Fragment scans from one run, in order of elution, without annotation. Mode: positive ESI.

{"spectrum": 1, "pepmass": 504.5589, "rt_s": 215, "peakList": [[102.0493, 2238], [104.0480, 1627], [114.0495, 1639], [129.0950, 10000], [130.0804, 1826], [136.0677, 1788], [147.1051, 1302], [155.0742, 1074], [171.0673, 2944], [181.0524, 1860], [199.0605, 1578], [217.0677, 1218], [219.0680, 1973], [227.0530, 1699], [230.1369, 2059], [233.0815, 1116], [242.1729, 1334], [245.0634, 1942], [247.0617, 1377], [250.1056, 1310], [286.1228, 1042], [424.1965, 1740]]}

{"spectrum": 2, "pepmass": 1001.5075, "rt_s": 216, "peakList": [[129.0941, 3552], [136.0670, 2603], [156.0028, 1832], [203.0548, 2534], [204.1184, 2421], [227.1070, 1901], [244.1126, 2375], [285.0103, 3440], [355.1455, 1923], [386.1418, 1787], [413.1439, 2693], [485.2443, 2421], [585.2573, 1923], [598.3336, 2715], [663.2916, 1855], [716.8120, 1877], [719.2582, 2262], [781.7923, 1810], [813.4039, 2466], [998.4013, 3123], [999.4318, 2444], [1001.5135, 10000]]}

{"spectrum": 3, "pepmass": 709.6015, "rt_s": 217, "peakList": [[102.0487, 826], [106.0428, 1353], [129.0943, 10000], [130.0962, 734], [183.1370, 1003], [185.0793, 875], [187.0593, 711], [209.0784, 643], [213.0734, 1952], [215.1255, 842], [216.1213, 1028], [217.0674, 1375], [226.1042, 2607], [240.0821, 734], [240.1189, 2150], [244.1135, 1440], [313.1668, 810], [344.1046, 838], [415.1347, 627], [442.2002, 689], [544.1712, 618], [585.2144, 824]]}

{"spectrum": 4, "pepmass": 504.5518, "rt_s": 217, "peakList": [[102.0480, 4360], [110.0637, 7158], [129.0939, 10000], [130.0949, 2244], [132.0922, 2322], [136.0668, 2480], [155.1092, 2844], [164.1066, 2590], [171.0648, 2275], [171.0992, 3601], [201.0717, 2417], [209.1269, 9224], [212.0884, 7300], [215.1274, 2559], [237.1197, 5591], [238.1070, 2749], [258.1306, 2671], [286.1191, 3113], [352.1406, 3064], [397.1812, 2291], [467.1585, 4897], [468.1595, 2417]]}

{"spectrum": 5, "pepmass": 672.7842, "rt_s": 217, "peakList": [[110.0660, 1453], [129.0939, 10000], [130.0976, 1388], [141.0921, 1331], [155.0730, 1346], [173.0812, 1583], [183.1353, 1829], [200.0887, 1453], [201.1101, 6802], [209.0764, 1461], [213.0748, 2050], [215.1240, 1404], [226.1036, 2065], [229.1028, 2057], [230.1006, 1396], [240.1220, 1935], [244.1473, 1527], [284.1059, 1902], [298.1187, 1641], [382.1466, 1339], [383.1725, 1379], [585.2103, 1559]]}

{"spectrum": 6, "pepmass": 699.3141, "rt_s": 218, "peakList": [[129.0948, 7686], [143.1108, 4429], [144.0570, 2166], [155.0754, 2330], [159.0698, 2487], [171.1037, 3152], [187.0614, 4512], [189.0760, 3188], [199.0604, 1971], [201.1128, 1995], [215.0907, 2583], [217.0696, 2808], [227.0533, 9375], [241.0667, 2091], [245.0642, 4138], [259.0761, 4458], [270.0922, 1986], [286.0871, 2898], [288.1020, 3069], [316.0973, 10000], [387.1287, 3137], [697.2595, 4958]]}

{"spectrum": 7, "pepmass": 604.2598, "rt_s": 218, "peakList": [[110.0641, 3108], [114.0675, 1991], [120.0747, 2006], [129.0949, 9214], [136.0660, 4087], [155.0744, 4856], [157.1252, 10000], [172.0605, 1885], [185.1178, 9062], [185.1549, 3953], [186.1202, 2368], [187.1302, 2233], [229.1059, 1794], [230.1018, 2051], [240.1159, 1946], [243.1270, 1780], [250.1053, 2563], [284.1828, 4028], [381.1391, 2157], [396.0964, 2036], [438.1548, 2563], [490.1655, 1960]]}

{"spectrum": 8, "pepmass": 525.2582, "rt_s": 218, "peakList": [[104.0517, 300], [110.0668, 812], [112.0818, 302], [120.0738, 718], [129.0957, 438], [130.0558, 347], [136.0686, 323], [156.1062, 306], [159.0822, 1078], [166.0772, 512], [169.0889, 354], [169.1263, 673], [175.1083, 619], [187.1343, 514], [195.0750, 306], [197.1158, 404], [201.1117, 612], [217.0674, 276], [304.1421, 267], [305.1412, 267], [357.2047, 278], [525.2585, 10000]]}

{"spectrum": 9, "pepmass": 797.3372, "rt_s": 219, "peakList": [[110.0663, 4417], [127.0801, 2424], [129.0950, 10000], [131.1116, 6089], [132.1148, 3215], [136.0670, 2218], [155.0770, 4792], [156.0023, 2218], [169.0879, 3289], [175.1096, 2294], [183.1392, 4304], [195.0704, 2556], [225.1117, 3176], [228.1570, 2856], [241.0721, 2896], [242.1359, 8457], [313.1703, 2932], [339.1820, 2406], [469.2197, 2312], [631.2802, 3779], [632.2764, 3647], [747.3173, 2330]]}

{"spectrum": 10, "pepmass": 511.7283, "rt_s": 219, "peakList": [[102.0495, 865], [110.0650, 2019], [129.0952, 1177], [130.0582, 699], [132.0734, 995], [136.0685, 2500], [157.1245, 896], [158.0836, 781], [159.0830, 10000], [160.0860, 993], [170.0502, 715], [173.0827, 876], [175.1093, 3135], [186.1134, 748], [201.0758, 784], [209.0913, 988], [266.1095, 918], [269.1090, 984], [287.1196, 1114], [304.1447, 2422], [417.2226, 2010], [488.2552, 2961]]}

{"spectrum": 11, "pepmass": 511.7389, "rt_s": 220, "peakList": [[102.0513, 1139], [110.0672, 2520], [115.0821, 1027], [129.0975, 1299], [130.0602, 1013], [132.0754, 1168], [136.0707, 3196], [157.1276, 865], [158.0857, 818], [159.0860, 10000], [160.0888, 1014], [173.0852, 784], [175.1126, 3652], [186.1165, 803], [201.0792, 917], [209.0943, 869], [266.1149, 1351], [269.1136, 1151], [287.1240, 1033], [304.1503, 2355], [417.2299, 2289], [488.2639, 3010]]}

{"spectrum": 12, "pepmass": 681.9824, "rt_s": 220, "peakList": [[110.0671, 2715], [115.0827, 674], [129.0973, 1732], [130.0607, 978], [132.0756, 1263], [136.0708, 881], [143.0751, 844], [159.0857, 10000], [160.0884, 1104], [170.0524, 714], [175.1122, 1753], [186.1173, 1179], [187.0783, 896], [201.0794, 676], [209.0949, 875], [266.1139, 1064], [337.1470, 667], [439.7182, 642], [488.2630, 981], [522.2916, 825], [568.2689, 631], [681.9846, 1340]]}

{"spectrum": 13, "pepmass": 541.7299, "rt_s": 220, "peakList": [[104.0494, 862], [110.0670, 2529], [129.0971, 924], [132.0970, 1725], [136.0798, 970], [166.0548, 1545], [167.0751, 1062], [181.1011, 2128], [192.0688, 2487], [203.1305, 1252], [209.0955, 10000], [209.1310, 989], [212.0947, 3669], [238.1094, 2979], [283.1273, 939], [308.1592, 2307], [351.1882, 883], [397.1932, 889], [423.1828, 1533], [467.1698, 1082], [538.2036, 5728], [539.2073, 1571]]}

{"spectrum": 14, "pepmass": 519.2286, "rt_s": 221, "peakList": [[110.0666, 2319], [115.0815, 3022], [120.0764, 3499], [129.0976, 8271], [130.0562, 2681], [132.0747, 5645], [133.0809, 10000], [136.0692, 3269], [156.0682, 3555], [157.0544, 5381], [157.0957, 2812], [159.0844, 9600], [167.1123, 2927], [177.1043, 3765], [186.1141, 2415], [193.0889, 3232], [205.0899, 2339], [269.1070, 2433], [417.2274, 3193], [488.2574, 2319], [489.2664, 2224], [504.2602, 2244]]}

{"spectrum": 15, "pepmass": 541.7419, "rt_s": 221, "peakList": [[110.0694, 2375], [132.0991, 1641], [136.0838, 1069], [166.0592, 1384], [167.0779, 785], [181.1050, 2355], [184.1052, 753], [192.0731, 3005], [203.1349, 1116], [209.0997, 10000], [209.1359, 988], [210.1029, 1078], [212.0989, 3538], [238.1148, 2874], [283.1338, 906], [308.1661, 2478], [330.1241, 782], [397.2025, 771], [423.1914, 1190], [467.1788, 1254], [538.2159, 3821], [539.2197, 1359]]}

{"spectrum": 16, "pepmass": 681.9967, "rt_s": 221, "peakList": [[110.0698, 3274], [115.0851, 1406], [129.0627, 767], [129.1004, 2212], [130.0632, 1218], [132.0781, 986], [136.0730, 911], [159.0886, 10000], [160.0921, 1448], [170.0563, 931], [175.1163, 1484], [181.1053, 754], [186.1204, 692], [201.0809, 818], [209.0991, 813], [227.0923, 704], [247.1032, 668], [266.1178, 1094], [346.6846, 702], [488.2722, 1362], [617.3127, 929], [681.9973, 906]]}

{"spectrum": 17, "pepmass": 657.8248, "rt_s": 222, "peakList": [[102.0519, 3726], [110.0703, 3232], [120.0776, 5269], [129.0999, 6914], [136.0711, 2571], [141.1015, 3254], [150.0598, 2742], [169.0947, 2976], [181.0578, 3213], [186.1182, 3020], [199.1028, 3298], [201.1186, 6040], [213.0809, 3147], [214.1136, 10000], [215.1135, 2484], [217.1167, 3254], [245.0725, 3127], [247.0645, 3726], [268.1570, 2891], [339.1658, 4004], [410.2064, 2571], [424.2545, 2891]]}

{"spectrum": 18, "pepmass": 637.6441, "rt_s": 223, "peakList": [[102.0556, 2334], [110.0726, 2445], [120.0788, 2058], [129.1019, 10000], [147.0766, 2321], [155.0831, 4185], [167.0849, 2126], [173.1271, 3425], [195.1146, 1892], [202.0821, 2969], [209.0919, 2072], [213.0832, 3191], [226.1186, 6655], [230.1127, 2749], [234.1452, 2791], [240.1313, 2957], [243.1329, 1879], [244.1283, 2983], [245.1131, 1975], [268.1271, 1824], [344.1305, 2183], [362.2352, 2017]]}

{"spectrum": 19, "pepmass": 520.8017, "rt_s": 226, "peakList": [[110.0701, 1222], [127.0860, 10000], [129.1016, 3608], [147.1143, 1624], [155.0814, 7061], [169.1326, 4705], [170.1379, 1184], [187.1085, 2469], [189.0866, 1610], [197.1270, 4099], [217.0807, 3743], [230.1493, 1260], [248.1585, 2438], [266.1483, 1808], [284.1582, 2184], [330.1671, 3081], [361.2462, 1394], [385.2088, 1414], [413.1994, 4353], [414.2009, 1584], [498.2878, 1776], [508.2711, 1273]]}

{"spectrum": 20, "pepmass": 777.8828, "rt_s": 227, "peakList": [[129.1019, 3679], [130.0490, 1846], [133.0607, 3408], [143.1174, 2321], [144.0639, 1660], [159.0750, 2444], [171.1109, 2488], [187.0707, 2944], [189.0835, 1876], [201.0866, 1599], [215.1013, 2191], [215.1364, 2710], [217.0815, 3018], [227.0655, 9321], [244.0909, 2617], [245.0755, 6030], [258.1088, 2302], [288.1173, 2612], [298.1023, 1975], [316.1127, 10000], [317.1143, 3481], [387.1513, 4980]]}

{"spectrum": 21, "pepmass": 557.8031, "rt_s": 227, "peakList": [[102.0541, 3162], [110.0691, 6660], [115.0907, 3110], [129.0643, 3032], [129.1020, 10000], [130.0663, 3342], [130.1052, 3882], [136.0741, 5117], [147.1128, 3599], [155.0837, 3264], [175.1230, 4216], [186.0873, 4602], [189.0863, 3162], [200.1355, 4370], [213.0903, 3523], [217.0788, 4036], [226.1185, 3086], [261.1571, 4087], [272.1267, 2981], [284.1158, 3418], [340.1594, 3523], [424.2529, 3086]]}

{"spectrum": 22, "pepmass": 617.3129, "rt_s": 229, "peakList": [[102.0543, 1180], [120.0790, 1622], [129.1017, 10000], [157.1316, 1244], [159.0790, 1632], [185.0923, 1204], [187.0696, 1494], [207.1111, 1932], [213.0844, 2415], [215.1382, 1259], [226.1182, 2277], [230.1130, 1637], [231.0638, 2522], [240.1301, 1588], [244.1268, 1460], [341.1787, 1322], [344.1387, 1170], [393.9686, 1288], [415.1807, 1210], [477.9827, 1554], [540.0058, 4597], [569.2523, 1741]]}

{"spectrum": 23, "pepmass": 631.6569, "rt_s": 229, "peakList": [[110.0713, 1393], [120.0797, 1586], [129.1017, 4832], [130.0845, 2935], [147.1127, 2830], [157.1333, 10000], [158.1362, 2283], [185.0901, 2319], [185.1285, 7197], [186.0878, 1636], [213.0873, 3594], [240.1311, 1555], [258.1422, 1965], [310.1368, 1493], [363.1860, 2947], [462.2562, 1405], [479.7220, 1853], [493.7215, 1722], [494.2209, 1871], [510.2197, 1580], [532.2563, 1847], [553.2478, 1405]]}

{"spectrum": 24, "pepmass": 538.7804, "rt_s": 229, "peakList": [[110.0704, 4280], [120.0818, 3984], [129.1023, 10000], [130.0842, 2164], [136.0744, 4451], [146.0596, 1956], [147.1126, 1870], [159.0933, 1882], [171.1114, 2947], [187.1066, 2128], [201.1227, 1846], [213.0869, 4009], [215.1400, 3789], [226.1181, 4131], [233.0910, 2201], [240.1331, 2274], [244.1260, 2690], [250.1167, 1992], [258.1540, 2065], [269.1243, 1882], [304.1581, 2238], [428.2206, 2041]]}

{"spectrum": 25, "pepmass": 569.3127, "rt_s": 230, "peakList": [[119.0491, 459], [120.0823, 613], [129.1016, 1025], [136.0727, 613], [154.0946, 387], [155.0775, 336], [157.1307, 387], [169.1324, 522], [175.1165, 327], [181.0964, 324], [183.1497, 405], [197.1241, 324], [203.1007, 349], [213.0873, 383], [214.0835, 320], [215.1408, 588], [226.1552, 346], [235.1072, 550], [245.1123, 415], [423.2424, 355], [483.2870, 421], [569.3118, 10000]]}

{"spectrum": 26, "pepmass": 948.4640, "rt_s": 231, "peakList": [[129.1020, 755], [143.1160, 729], [159.0763, 713], [169.0974, 783], [187.0703, 1041], [227.0655, 3975], [245.0760, 2881], [258.1071, 786], [286.1028, 1121], [288.1187, 1852], [298.0997, 924], [301.1498, 1447], [304.1142, 748], [316.1132, 10000], [317.1170, 914], [318.1192, 612], [387.1499, 5811], [388.1522, 1207], [486.2195, 647], [502.1760, 586], [814.3762, 530], [948.4712, 560]]}

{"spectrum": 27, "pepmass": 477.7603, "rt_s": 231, "peakList": [[110.0717, 9277], [112.0864, 4172], [116.0760, 2573], [120.0811, 10000], [126.0538, 2280], [129.1012, 5381], [141.1011, 3625], [162.0926, 2319], [169.0955, 2554], [187.1017, 3101], [191.1197, 4075], [204.1097, 7563], [219.1124, 3723], [221.1182, 2788], [226.1547, 3062], [251.1105, 5107], [264.1479, 2339], [277.1389, 4250], [305.1636, 3137], [390.1908, 3469], [407.1670, 2397], [407.2159, 3704]]}

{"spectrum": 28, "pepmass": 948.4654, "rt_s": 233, "peakList": [[117.0751, 2355], [133.0594, 2332], [143.0823, 2534], [171.1114, 2534], [187.0689, 2242], [227.0638, 5381], [228.1318, 2646], [245.0764, 7109], [274.0896, 2063], [288.1175, 5581], [301.1497, 3206], [302.1479, 3430], [316.1131, 10000], [317.1151, 4910], [344.1590, 2085], [363.2018, 2578], [367.1538, 2219], [373.1315, 4417], [387.1506, 8027], [546.2172, 2108], [657.2844, 3252], [700.3381, 2712]]}

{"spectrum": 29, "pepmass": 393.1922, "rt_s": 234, "peakList": [[103.0521, 2172], [110.0690, 7212], [120.0783, 10000], [121.0816, 905], [129.0990, 1189], [130.0830, 811], [136.0730, 560], [147.1093, 944], [162.1003, 1714], [166.0562, 2024], [195.0836, 734], [197.0986, 588], [200.0970, 803], [207.1191, 1195], [212.1116, 1056], [225.0928, 1375], [235.1125, 1971], [257.1345, 1281], [282.1140, 966], [285.1296, 997], [355.1644, 588], [382.1453, 613]]}

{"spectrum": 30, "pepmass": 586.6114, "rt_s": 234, "peakList": [[102.0534, 1163], [110.0681, 1866], [115.0826, 906], [129.0992, 1858], [130.0626, 797], [132.0992, 3982], [136.0730, 2426], [143.0792, 730], [157.1289, 723], [159.0881, 10000], [160.0911, 1349], [186.1192, 1545], [201.1167, 704], [203.1348, 3206], [209.0975, 870], [221.0862, 856], [258.1132, 782], [329.1506, 1087], [365.1814, 780], [386.1752, 899], [523.2141, 725], [568.2778, 785]]}

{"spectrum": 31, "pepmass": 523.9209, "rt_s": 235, "peakList": [[110.0694, 10000], [120.0783, 4297], [129.0993, 2118], [136.0726, 4146], [147.1089, 1582], [162.0986, 809], [166.0576, 2106], [167.0878, 807], [195.0817, 2122], [200.0989, 798], [207.1175, 1399], [212.1090, 900], [213.0908, 1584], [235.1115, 3003], [237.1185, 3530], [238.1209, 876], [257.1358, 1222], [282.1144, 977], [285.1277, 1053], [400.1527, 1431], [482.2159, 977], [497.2014, 793]]}

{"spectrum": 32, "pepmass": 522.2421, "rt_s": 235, "peakList": [[101.0685, 1114], [110.0686, 10000], [120.0781, 3438], [129.0983, 2323], [136.0729, 4160], [147.1095, 1471], [162.0993, 1010], [166.0584, 1500], [167.0886, 1687], [195.0823, 2576], [201.1165, 1144], [207.1195, 1248], [212.1147, 1153], [213.0922, 3215], [235.0770, 1340], [235.1133, 2544], [236.1141, 1031], [237.1184, 5674], [257.1345, 1500], [270.1145, 1598], [285.1262, 1809], [400.1521, 1245]]}

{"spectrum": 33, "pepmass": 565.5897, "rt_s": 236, "peakList": [[102.0531, 944], [104.0506, 807], [120.0795, 916], [129.0995, 10000], [130.0829, 1191], [130.1033, 1638], [147.1105, 1116], [185.0883, 1182], [201.0830, 843], [209.0886, 850], [213.0815, 3623], [215.1334, 1311], [226.1124, 2461], [240.1282, 2747], [241.1304, 911], [244.1230, 2332], [262.1335, 2253], [344.1187, 1362], [391.1841, 765], [409.2000, 1765], [415.1530, 944], [537.2906, 823]]}

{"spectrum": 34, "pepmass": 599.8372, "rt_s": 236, "peakList": [[110.0682, 2820], [120.0781, 10000], [127.0814, 1962], [129.0993, 5449], [136.0721, 2333], [143.1167, 2864], [171.1103, 3223], [173.1239, 2949], [185.0870, 2322], [201.1150, 2089], [215.1317, 1973], [227.0974, 2651], [230.1447, 1909], [272.1608, 2460], [413.1906, 2036], [432.7414, 1898], [441.2600, 5186], [442.2611, 2163], [485.2789, 2524], [492.7834, 2524], [514.7897, 2620], [599.8415, 8560]]}

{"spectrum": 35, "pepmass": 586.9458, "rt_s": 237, "peakList": [[102.0513, 2242], [110.0675, 2384], [115.0829, 1984], [120.0778, 5669], [127.0831, 2010], [129.0996, 10000], [130.0847, 1780], [132.1001, 3914], [136.0720, 4226], [147.1096, 1895], [159.0877, 6548], [170.0556, 2402], [173.1236, 1921], [185.0872, 3167], [201.1179, 3782], [203.1326, 2118], [207.1077, 2091], [213.0816, 3684], [226.1138, 5337], [244.1224, 1842], [256.1255, 2527], [407.1532, 1851]]}

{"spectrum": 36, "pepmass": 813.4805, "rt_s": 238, "peakList": [[129.1019, 3530], [171.1479, 2932], [186.0855, 2311], [199.1441, 4126], [200.1389, 3538], [228.1346, 4519], [257.1234, 2029], [299.1722, 2480], [299.2101, 2277], [327.2018, 10000], [328.2063, 3411], [396.1807, 1918], [398.2383, 4153], [398.2755, 3079], [413.2133, 2336], [426.2686, 4314], [467.2240, 2369], [484.2539, 2225], [497.3084, 2225], [615.3456, 3196], [682.3867, 4177], [813.4816, 6128]]}

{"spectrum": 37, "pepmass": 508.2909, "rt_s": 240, "peakList": [[110.0707, 2876], [120.0798, 3142], [129.1016, 10000], [132.1017, 7344], [141.0644, 2788], [143.1153, 3076], [155.1171, 2754], [175.1189, 2301], [183.1479, 4402], [187.0703, 4270], [201.1245, 2279], [203.1377, 6006], [216.0974, 2810], [242.1090, 2832], [258.1063, 5620], [282.1452, 2312], [286.1390, 3362], [299.2076, 2566], [357.1700, 2556], [368.2302, 3950], [457.2767, 2798], [485.2717, 5078]]}

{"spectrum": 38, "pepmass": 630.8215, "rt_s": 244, "peakList": [[98.0611, 4153], [110.0711, 6401], [120.0803, 4214], [129.1015, 5503], [130.0629, 3396], [136.0749, 4497], [159.0921, 5859], [185.0933, 4604], [186.0878, 3384], [187.1030, 3076], [188.0695, 10000], [199.1797, 8970], [207.1225, 2510], [213.0856, 4094], [292.1411, 2544], [310.1377, 2510], [316.1287, 2130], [387.1844, 2225], [479.7228, 2201], [493.7174, 4709], [494.2185, 2747], [567.2500, 2261]]}

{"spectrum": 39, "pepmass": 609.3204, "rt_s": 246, "peakList": [[110.0718, 3623], [120.0802, 9917], [129.1014, 10000], [155.0803, 1896], [171.0760, 2463], [183.1488, 2705], [185.0552, 4070], [186.1215, 2211], [187.1072, 6411], [199.1049, 2222], [201.1230, 5229], [213.0876, 3069], [215.1022, 2295], [222.1611, 2065], [231.0589, 2463], [237.1272, 1896], [288.1334, 3599], [289.1339, 1884], [300.1619, 1896], [306.1401, 2428], [326.1763, 1884], [328.1572, 1896]]}

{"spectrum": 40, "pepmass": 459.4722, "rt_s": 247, "peakList": [[110.0699, 10000], [120.0790, 5068], [129.1001, 1008], [130.0841, 1311], [136.0736, 9336], [147.1102, 1433], [162.0995, 1188], [166.0581, 2017], [174.0883, 1182], [192.0983, 1470], [195.0841, 1186], [207.1202, 1630], [212.1142, 825], [225.0939, 957], [235.1145, 4292], [237.1192, 5400], [257.1350, 1792], [282.1141, 869], [283.1382, 1389], [285.1297, 1383], [382.1439, 839], [400.1534, 1412]]}

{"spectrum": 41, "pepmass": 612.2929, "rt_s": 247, "peakList": [[101.0691, 465], [110.0698, 3003], [120.0790, 1726], [129.1002, 562], [130.0839, 573], [136.0734, 1740], [147.1102, 848], [166.0577, 1088], [192.0978, 637], [193.0938, 504], [207.1202, 1068], [235.1146, 2705], [237.1195, 10000], [238.1221, 1367], [246.1762, 652], [257.1353, 669], [265.1133, 2896], [285.1298, 569], [400.1536, 505], [474.9006, 562], [497.2041, 454], [589.3187, 735]]}

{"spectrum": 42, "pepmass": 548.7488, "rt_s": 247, "peakList": [[110.0693, 3452], [120.0798, 2756], [129.0996, 2472], [146.1143, 7598], [147.1153, 1438], [155.0792, 2201], [181.1035, 2749], [186.1225, 2035], [192.0754, 3020], [199.1751, 2319], [209.0999, 10000], [212.0990, 2805], [217.1505, 1924], [238.1160, 2917], [266.1083, 1562], [283.1342, 1320], [308.1666, 4263], [330.1235, 1333], [351.1992, 1395], [467.1762, 1882], [538.2156, 5542], [539.2137, 2048]]}

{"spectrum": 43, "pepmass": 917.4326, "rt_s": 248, "peakList": [[120.0788, 1473], [166.0581, 1038], [207.1199, 1323], [235.1147, 3232], [237.1196, 6685], [238.1218, 807], [246.1768, 1061], [265.1137, 5679], [266.1169, 967], [374.2326, 878], [412.1789, 1385], [589.3181, 1047], [646.2880, 957], [663.3198, 1080], [663.8239, 800], [711.8481, 4614], [712.3493, 3528], [712.8483, 1616], [726.3763, 853], [785.3792, 1025], [785.8814, 1040], [917.4341, 10000]]}

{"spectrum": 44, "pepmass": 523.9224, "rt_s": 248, "peakList": [[110.0693, 6221], [112.0848, 1914], [115.0842, 1948], [120.0817, 2939], [129.1001, 10000], [130.0816, 2000], [136.0735, 8257], [143.1140, 2017], [157.0585, 3760], [173.1247, 3726], [182.1291, 2017], [183.1415, 1914], [187.1037, 2529], [201.1165, 4614], [223.0710, 1914], [237.1206, 2461], [246.1791, 2922], [251.1008, 1965], [254.1576, 3606], [355.1623, 2085], [358.2098, 1931], [390.1663, 2051]]}

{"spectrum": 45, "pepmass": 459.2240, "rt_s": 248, "peakList": [[110.0704, 8984], [120.0793, 5571], [129.0999, 1053], [130.0839, 1573], [136.0739, 10000], [137.0764, 892], [147.1100, 1449], [162.0997, 1115], [166.0580, 2086], [174.0883, 1120], [192.0988, 1552], [195.0845, 1082], [207.1204, 1672], [212.1140, 1071], [225.0942, 1013], [235.1144, 4092], [237.1194, 5601], [257.1353, 1882], [282.1147, 966], [283.1391, 1041], [285.1299, 1356], [400.1542, 1467]]}

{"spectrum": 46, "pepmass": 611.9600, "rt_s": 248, "peakList": [[110.0697, 3960], [120.0788, 2201], [129.0999, 498], [130.0836, 649], [136.0733, 1655], [147.1097, 791], [162.0995, 423], [166.0580, 1052], [192.0983, 712], [193.0944, 473], [207.1202, 975], [235.1147, 2668], [237.1197, 10000], [238.1222, 1483], [246.1763, 571], [257.1351, 671], [265.1141, 2161], [285.1287, 586], [382.1794, 468], [400.1538, 530], [497.2058, 494], [589.3193, 620]]}

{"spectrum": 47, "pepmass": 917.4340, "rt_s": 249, "peakList": [[110.0691, 1613], [120.0789, 2898], [166.0577, 1494], [207.1201, 1935], [235.1146, 5479], [237.1188, 10000], [238.1216, 1465], [246.1757, 1659], [265.1134, 9160], [266.1172, 1448], [382.1781, 1260], [412.1795, 2114], [497.2029, 1248], [589.3187, 1421], [663.3174, 1869], [711.8464, 6704], [712.3481, 5430], [712.8474, 2191], [726.3739, 1230], [785.3790, 2164], [785.8798, 1675], [917.4344, 9541]]}

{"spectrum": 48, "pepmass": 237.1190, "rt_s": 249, "peakList": [[91.0519, 557], [105.0687, 1183], [107.0842, 5146], [108.0855, 499], [119.0835, 2139], [130.0619, 1176], [131.0680, 959], [132.0892, 470], [134.0948, 10000], [135.0981, 970], [144.0795, 1284], [145.0856, 8291], [146.0924, 2146], [149.0385, 3572], [151.0544, 2218], [152.0591, 514], [158.0934, 3118], [159.0999, 640], [165.0701, 452], [175.0532, 2019], [192.0803, 3394], [193.0789, 583]]}

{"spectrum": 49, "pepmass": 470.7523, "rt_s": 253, "peakList": [[103.0524, 626], [120.0790, 10000], [121.0819, 978], [129.0994, 1119], [130.0840, 667], [147.1097, 1139], [171.1093, 950], [181.0936, 1213], [185.0884, 340], [199.1047, 695], [207.1087, 1348], [230.1449, 450], [233.1600, 2340], [235.1027, 324], [248.1551, 2015], [261.1538, 350], [282.1390, 695], [349.1999, 900], [359.1854, 426], [428.2401, 376], [446.2512, 2042], [447.2537, 439]]}

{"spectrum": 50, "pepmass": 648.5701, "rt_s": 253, "peakList": [[110.0694, 2319], [120.0781, 2350], [129.1004, 2272], [157.1295, 10000], [158.1337, 1333], [159.0870, 3179], [183.1460, 1924], [185.0883, 1313], [185.1244, 8105], [186.0849, 1350], [188.0669, 4026], [205.0923, 1926], [211.1414, 1458], [213.0828, 3384], [274.1238, 1350], [284.1175, 1774], [387.1771, 2698], [401.1708, 1582], [429.6838, 1307], [493.7103, 1627], [494.2102, 1526], [567.2341, 2158]]}

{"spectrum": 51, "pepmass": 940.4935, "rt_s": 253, "peakList": [[120.0796, 1293], [136.0769, 962], [199.1046, 1212], [217.1271, 1021], [233.1572, 1322], [248.1542, 1946], [261.1555, 2107], [282.1380, 1234], [300.1519, 1013], [330.1759, 1344], [346.1651, 925], [348.1834, 911], [413.1887, 1490], [421.1979, 947], [446.2501, 8262], [447.2521, 1770], [569.2239, 940], [593.3185, 1586], [761.2822, 1439], [762.2853, 999], [833.3880, 911], [940.4937, 10000]]}

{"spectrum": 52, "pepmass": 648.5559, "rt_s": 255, "peakList": [[110.0665, 3110], [120.0757, 2037], [129.0963, 3711], [136.0713, 1960], [155.0760, 1566], [157.1263, 10000], [158.1286, 2671], [159.0858, 3093], [173.1198, 1929], [185.0831, 2854], [185.1221, 9033], [186.0791, 1829], [188.0635, 2932], [201.1169, 2207], [205.0897, 1752], [207.1150, 2014], [213.0777, 3750], [238.1088, 1659], [284.1126, 1675], [413.1442, 1636], [494.1995, 1597], [567.2180, 2214]]}

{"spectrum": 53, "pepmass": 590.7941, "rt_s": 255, "peakList": [[110.0668, 5054], [129.0968, 3494], [143.1128, 9678], [159.0697, 2742], [169.0892, 2358], [171.1066, 8677], [181.0983, 2788], [187.0627, 4385], [187.1341, 3303], [209.0930, 3403], [214.1092, 2712], [216.0877, 5098], [230.1049, 2389], [255.1339, 9688], [258.0965, 5098], [286.1276, 10000], [287.1233, 6543], [326.1676, 7495], [329.1669, 2327], [357.1621, 2773], [424.2365, 2350], [496.2671, 2595]]}

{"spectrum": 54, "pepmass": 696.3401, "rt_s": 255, "peakList": [[110.0667, 3950], [120.0767, 3921], [129.0976, 7417], [136.0698, 2659], [143.1115, 2690], [173.1226, 4924], [183.1405, 2795], [200.1302, 2234], [201.1153, 3936], [204.1268, 10000], [215.1312, 5381], [216.0926, 2659], [217.1271, 3511], [229.0725, 6323], [240.1232, 2964], [245.0683, 3662], [318.1490, 2615], [351.1875, 3950], [352.1929, 3130], [358.1101, 4727], [373.1113, 2432], [696.3371, 2432]]}

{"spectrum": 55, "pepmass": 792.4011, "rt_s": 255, "peakList": [[101.0684, 2208], [110.0687, 2688], [120.0765, 2815], [129.0976, 1940], [171.1052, 5747], [183.1419, 1997], [184.0964, 1799], [186.0791, 2150], [187.0650, 1835], [227.0947, 1892], [258.0973, 1974], [262.1290, 2208], [286.1281, 6938], [287.1289, 2406], [300.1502, 2103], [357.1626, 2710], [430.2113, 10000], [431.2200, 2349], [470.2392, 1799], [517.2374, 5142], [630.3207, 2898], [729.3802, 2009]]}

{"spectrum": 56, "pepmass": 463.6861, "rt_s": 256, "peakList": [[110.0666, 9448], [120.0756, 8560], [121.0791, 2712], [129.0980, 5171], [136.0690, 7075], [143.1131, 3135], [147.1081, 3792], [156.0701, 3813], [166.0542, 2988], [173.1226, 10000], [187.1423, 2310], [191.1123, 3411], [192.0951, 5171], [201.1136, 2690], [217.1232, 2839], [235.1056, 3135], [236.1151, 2457], [237.1122, 9702], [283.1286, 2585], [285.1236, 3071], [351.1205, 3623], [382.1744, 2754]]}

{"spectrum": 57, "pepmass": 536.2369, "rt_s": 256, "peakList": [[110.0688, 10000], [120.0786, 5664], [129.0994, 1461], [130.0461, 2686], [136.0726, 6675], [147.0729, 1481], [162.0992, 1066], [166.0567, 1945], [174.0869, 1467], [192.0976, 1982], [193.0942, 1487], [195.0846, 1495], [207.1188, 1888], [235.1128, 3267], [237.1176, 9087], [238.1203, 1331], [257.1350, 1517], [265.1139, 1181], [283.1413, 1477], [285.1263, 1505], [355.1682, 1044], [400.1516, 1509]]}

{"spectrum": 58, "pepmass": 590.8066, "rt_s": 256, "peakList": [[110.0698, 3855], [120.0773, 3457], [129.0977, 10000], [143.1148, 3936], [169.1300, 2021], [171.1094, 1779], [185.0869, 1868], [185.1263, 1697], [187.0671, 2301], [197.1225, 1877], [198.0817, 1606], [209.0999, 3240], [209.1307, 1931], [215.1328, 2148], [237.1281, 1742], [244.1595, 2878], [255.1395, 3557], [286.1329, 4053], [287.1293, 3176], [288.1289, 1986], [291.1270, 1868], [326.1745, 3320]]}

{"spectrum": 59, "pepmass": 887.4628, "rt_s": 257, "peakList": [[129.0990, 6689], [136.0726, 3438], [159.0799, 3049], [171.1097, 5269], [216.0948, 4290], [258.1014, 6304], [286.1351, 8799], [287.1266, 5713], [300.1448, 3438], [329.1758, 6431], [341.1736, 3679], [357.1686, 10000], [385.1761, 3345], [454.2183, 3438], [471.2522, 3862], [553.2820, 3254], [640.3109, 3291], [685.3320, 3716], [739.3464, 4067], [756.3737, 8706], [757.3688, 3215], [887.4590, 7803]]}

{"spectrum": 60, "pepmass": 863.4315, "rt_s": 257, "peakList": [[129.0979, 2864], [130.0452, 1830], [145.0945, 2162], [155.0779, 1804], [167.0820, 2321], [173.1243, 10000], [183.1451, 4192], [185.1230, 2374], [199.1065, 1923], [201.1186, 6514], [202.1205, 2083], [228.1325, 2334], [243.1004, 2440], [272.1510, 4084], [325.1787, 2307], [326.1504, 2135], [373.2024, 2321], [436.1991, 1936], [453.2401, 3235], [552.3036, 2467], [623.3320, 1816], [843.4204, 2228]]}

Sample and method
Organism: Homo sapiens
Mass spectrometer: maXis
Study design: Human gastrointestinal mucosal biopsies and stool were profiled by untargeted LC-MS metabolomics. Aqueous and organic extraction fractions were measured separately.
Method: aqueous extract, maXis
Material: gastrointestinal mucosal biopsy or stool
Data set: Human dataset
Keywords: Human, Gastrointestinal tract
